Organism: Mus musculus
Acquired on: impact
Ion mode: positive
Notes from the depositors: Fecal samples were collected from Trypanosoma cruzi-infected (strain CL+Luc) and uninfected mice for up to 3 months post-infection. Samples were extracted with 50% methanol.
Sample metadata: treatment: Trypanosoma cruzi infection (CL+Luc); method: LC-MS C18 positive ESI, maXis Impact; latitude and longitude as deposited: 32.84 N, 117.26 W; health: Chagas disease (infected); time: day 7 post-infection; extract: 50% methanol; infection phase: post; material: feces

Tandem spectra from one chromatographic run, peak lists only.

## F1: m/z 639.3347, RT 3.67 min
Peak m/z	rel_int
263.143	100
313.180	51
295.169	46
331.190	46
323.164	35
341.174	29
116.075	29
218.106	28
236.117	28
265.158	27
293.154	27
120.086	26
279.137	21
359.184	20
440.221	18
264.146	18
470.231	17
349.201	15

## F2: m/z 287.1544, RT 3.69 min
Peak m/z	rel_int
215.130	100
216.133	9
158.064	3
130.070	3
108.049	3
110.076	2
157.090	2

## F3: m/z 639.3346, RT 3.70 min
Peak m/z	rel_int
263.143	100
236.116	76
313.180	50
349.200	43
295.168	40
331.190	40
323.163	34
341.174	31
116.075	31
265.157	28
377.194	26
218.106	26
293.153	23
279.138	22
120.085	22
359.185	21
470.232	19
264.145	18

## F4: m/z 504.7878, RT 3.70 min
Peak m/z	rel_int
229.158	100
279.138	87
236.132	60
86.102	56
120.086	47
110.076	37
502.294	25
70.071	25
159.097	20
249.127	18
485.270	16
137.066	15
132.107	15
237.134	14
199.184	14
437.217	12
280.140	11
185.171	11

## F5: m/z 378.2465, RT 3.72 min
Peak m/z	rel_int
86.102	100
185.169	81
120.086	62
172.121	30
72.087	28
217.140	24
166.090	18
187.148	17
110.077	15
221.134	13
176.111	13
104.059	12
186.174	10
213.165	9
265.158	8
169.138	8
263.142	7
87.105	7

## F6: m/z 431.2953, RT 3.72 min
Peak m/z	rel_int
159.118	100
86.102	41
187.112	28
245.190	22
120.086	21
110.076	12
173.132	12
72.087	8
114.096	7
70.072	7
160.120	7
217.137	7
132.106	6
263.145	6
104.057	6
201.128	6
429.248	6
136.081	5

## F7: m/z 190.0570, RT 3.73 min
Peak m/z	rel_int
144.049	100
162.060	84
116.054	61
145.051	6
89.044	5
163.063	3
117.057	3

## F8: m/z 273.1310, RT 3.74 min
Peak m/z	rel_int
162.059	100
273.129	21
84.087	15
110.078	7
163.065	7
134.067	6
105.075	5
144.049	5
145.106	5
107.091	4
116.056	4
131.090	3
86.104	3
128.065	3
120.085	3
155.121	3
168.085	3
200.146	3

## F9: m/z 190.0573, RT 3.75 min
Peak m/z	rel_int
144.049	100
162.059	79
116.054	70
89.044	7
145.053	7
163.062	6
117.057	4

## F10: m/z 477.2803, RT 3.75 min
Peak m/z	rel_int
187.148	100
120.085	40
263.142	34
116.075	34
215.143	33
188.151	12
86.102	7
354.231	6
264.146	6
142.128	5
216.147	5
121.089	4
101.076	3
175.118	3
193.126	3
143.123	3
117.078	3
126.027	2

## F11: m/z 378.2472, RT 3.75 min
Peak m/z	rel_int
120.085	100
263.142	35
86.102	32
70.072	20
176.112	18
217.138	15
185.170	12
187.149	8
221.132	8
121.089	7
233.165	7
304.147	6
166.091	6
110.075	6
264.147	5
303.144	5
103.059	5
147.121	5

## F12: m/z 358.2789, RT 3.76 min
Peak m/z	rel_int
86.102	100
199.185	39
110.076	24
289.165	21
120.085	19
201.128	14
159.097	11
132.087	10
228.052	8
130.069	8
245.190	7
130.092	6
70.072	5
249.098	5
129.108	5
221.107	5
225.098	5
156.106	5
